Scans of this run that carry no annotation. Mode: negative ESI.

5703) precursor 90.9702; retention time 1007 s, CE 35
50.002 29
55.893 2
59.966 8
64.018 5
74.990 85
90.970 100

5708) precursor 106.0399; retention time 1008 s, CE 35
56.049 1
59.995 1
63.069 1
64.018 17
65.013 19
94.959 1
106.040 100

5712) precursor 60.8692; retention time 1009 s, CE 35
60.992 100

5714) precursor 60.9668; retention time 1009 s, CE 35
60.992 100

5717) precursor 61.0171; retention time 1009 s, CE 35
60.992 100

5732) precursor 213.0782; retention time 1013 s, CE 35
63.961 19
64.969 49
65.968 3
79.047 1
92.049 7
93.053 7
94.037 1
125.862 1
134.027 1
136.043 5
137.046 4
141.001 4
142.004 6
146.097 1
147.100 19
148.112 3
149.116 33
156.012 3
157.015 5
171.067 1
213.078 100

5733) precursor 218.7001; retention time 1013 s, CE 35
50.200 96
52.417 77
53.914 77
56.250 83
56.307 100
65.050 86
85.715 94
135.373 84
155.955 91

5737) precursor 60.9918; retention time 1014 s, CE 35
60.992 100

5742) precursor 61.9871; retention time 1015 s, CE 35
61.987 100
61.995 18

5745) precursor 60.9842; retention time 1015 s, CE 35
60.992 100

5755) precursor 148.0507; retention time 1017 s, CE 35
58.945 26
65.033 32
82.040 30
106.040 27
136.056 31
148.051 100

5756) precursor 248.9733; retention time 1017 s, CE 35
248.973 100

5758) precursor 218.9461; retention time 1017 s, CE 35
52.785 79
54.075 72
56.727 67
59.761 86
61.189 83
63.074 67
74.484 86
88.233 88
101.237 78
107.350 76
153.060 100
203.450 85

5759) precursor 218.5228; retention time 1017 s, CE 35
58.020 85
130.923 99
154.145 99
168.181 89
203.004 100

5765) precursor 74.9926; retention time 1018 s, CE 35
59.966 2
72.992 1
73.069 1
74.993 100

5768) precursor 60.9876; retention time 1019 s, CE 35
60.992 100

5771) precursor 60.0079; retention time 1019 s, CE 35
59.984 66
60.008 100

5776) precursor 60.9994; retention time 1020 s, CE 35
60.992 100

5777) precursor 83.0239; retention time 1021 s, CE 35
56.256 2
56.293 2
56.813 2
83.024 100

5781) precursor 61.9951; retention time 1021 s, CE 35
61.987 100
61.995 18

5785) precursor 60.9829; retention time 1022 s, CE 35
60.992 100

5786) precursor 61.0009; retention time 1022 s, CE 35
60.992 100

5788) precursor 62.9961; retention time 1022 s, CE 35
60.992 1
62.996 100

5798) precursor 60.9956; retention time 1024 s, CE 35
60.967 1
60.992 100

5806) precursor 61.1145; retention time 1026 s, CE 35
60.992 100

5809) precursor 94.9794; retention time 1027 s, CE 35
68.013 1
76.969 100
94.979 47

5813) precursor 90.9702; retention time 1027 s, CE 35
50.002 34
59.966 9
64.018 3
64.894 2
74.990 77
75.961 3
90.970 100

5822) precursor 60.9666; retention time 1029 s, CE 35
60.992 100

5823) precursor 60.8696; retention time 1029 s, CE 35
60.992 100

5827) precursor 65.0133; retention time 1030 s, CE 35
51.151 1
60.180 1
65.013 100

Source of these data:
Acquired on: Thermo Scientific Q Exactive
Run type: pooled QC
Sample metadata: material: Suspended Marine Particulate Matter; Pooled; ms instrument: QE HF Orbitrap; lc column type: HILIC; dilution factor: 1
Study: Glycine betaine uptake and metabolism in marine microbial communities
Repository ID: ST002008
